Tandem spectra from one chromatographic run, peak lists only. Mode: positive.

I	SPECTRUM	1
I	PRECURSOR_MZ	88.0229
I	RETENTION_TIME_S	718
72.937(100)
70.065(72)
56.965(59)
82.981(40)
81.938(38)
55.981(28)
65.039(21)
55.935(16)
80.940(11)
60.958(10)
60.990(10)
59.930(10)
71.068(10)
82.014(10)
54.985(9)
56.026(9)
60.974(9)
72.997(7)
65.965(6)

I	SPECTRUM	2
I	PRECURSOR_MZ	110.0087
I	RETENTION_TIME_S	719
68.982(100)
72.937(70)
99.948(58)
86.993(53)
82.981(40)
82.015(33)
56.965(29)
90.948(25)
81.938(23)
87.004(21)
96.989(19)
66.019(15)
69.984(14)
71.929(12)
78.995(11)
67.935(11)
55.981(9)
95.954(9)
83.015(9)
77.001(8)
58.986(8)
78.001(8)
81.960(7)
102.019(7)
65.038(7)
67.054(7)
60.958(7)
68.952(7)

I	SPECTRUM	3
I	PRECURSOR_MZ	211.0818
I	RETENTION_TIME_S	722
193.076(100)
169.076(33)
194.079(17)
84.960(7)
185.071(5)
192.069(5)
170.080(4)
167.061(3)

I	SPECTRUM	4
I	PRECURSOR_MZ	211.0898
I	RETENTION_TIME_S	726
211.087(100)
193.076(49)
169.076(15)
194.080(8)
185.071(3)
84.960(3)
192.068(2)
170.080(2)
167.061(1)

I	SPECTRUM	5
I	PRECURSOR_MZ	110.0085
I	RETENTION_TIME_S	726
99.948(100)
68.982(94)
56.965(80)
86.992(71)
82.980(38)
72.937(35)
90.948(18)
87.004(18)
55.982(17)
82.012(17)
97.991(17)
69.985(16)
88.952(15)
84.961(15)
80.992(13)
99.004(12)
97.952(11)
80.056(10)
95.940(10)
65.039(10)
68.952(10)
77.978(10)
83.061(10)
107.001(10)
100.949(9)
69.033(8)
76.979(8)
58.960(8)

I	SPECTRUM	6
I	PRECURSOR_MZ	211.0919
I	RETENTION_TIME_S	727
193.076(100)
169.076(33)
194.079(16)
185.071(6)
84.960(6)
192.069(6)
170.080(5)
167.061(3)

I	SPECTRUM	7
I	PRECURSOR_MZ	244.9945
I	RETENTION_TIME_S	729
131.002(100)
149.014(37)
120.080(30)
70.065(21)
167.023(21)
56.965(20)
98.975(17)
85.101(15)
238.937(15)
112.991(13)
58.960(13)
169.019(11)
84.962(11)
134.996(10)
71.085(10)
186.092(10)
204.000(10)
197.953(10)
241.967(10)
112.959(9)
123.117(9)
97.991(9)
142.086(9)
212.935(9)
221.073(9)
161.000(8)
165.006(8)
89.059(8)

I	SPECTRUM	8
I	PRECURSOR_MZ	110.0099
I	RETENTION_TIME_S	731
68.982(100)
99.948(93)
86.993(76)
56.965(52)
82.981(50)
105.003(39)
72.936(36)
87.004(31)
55.980(29)
90.949(27)
67.935(24)
96.988(19)
100.942(19)
82.065(15)
87.994(14)
78.998(14)
86.976(12)
88.952(12)
66.019(12)
102.021(11)
97.011(10)
89.951(10)
74.997(10)
94.992(9)
108.028(8)
82.996(8)
108.003(8)
80.976(8)

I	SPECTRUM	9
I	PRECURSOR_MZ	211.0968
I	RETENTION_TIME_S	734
193.076(100)
169.076(29)
194.079(14)
185.071(6)
84.960(6)
192.068(5)
170.080(4)
167.061(3)

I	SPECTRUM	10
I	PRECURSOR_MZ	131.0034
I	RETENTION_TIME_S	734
80.993(100)
99.003(76)
88.014(71)
62.983(48)
60.986(42)
88.953(42)
108.988(42)
78.996(41)
104.009(39)
56.965(39)
84.960(34)
86.097(34)
118.985(30)
126.998(29)
90.988(24)
116.986(21)
88.981(20)
82.980(15)
58.960(15)
105.046(14)
123.025(14)
81.070(13)
97.991(13)
106.990(13)
74.932(12)
116.933(12)
124.975(10)
122.020(10)

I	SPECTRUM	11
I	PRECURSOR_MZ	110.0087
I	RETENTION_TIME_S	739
99.948(100)
68.983(78)
82.981(51)
56.965(41)
86.993(40)
55.981(39)
96.987(27)
70.980(25)
90.947(25)
72.937(22)
55.935(21)
97.954(19)
97.992(19)
105.003(16)
81.069(14)
81.939(12)
102.957(12)
67.935(11)
82.015(10)
88.992(9)
53.940(8)
77.998(8)
92.026(8)
100.074(8)
96.089(8)
67.054(8)
88.023(8)
92.948(7)

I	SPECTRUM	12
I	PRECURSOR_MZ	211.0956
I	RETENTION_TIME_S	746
193.076(100)
169.077(32)
194.080(16)
84.960(7)
185.072(7)
192.069(5)
170.080(5)
167.061(3)

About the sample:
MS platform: maXis
Run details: run type: blank
Data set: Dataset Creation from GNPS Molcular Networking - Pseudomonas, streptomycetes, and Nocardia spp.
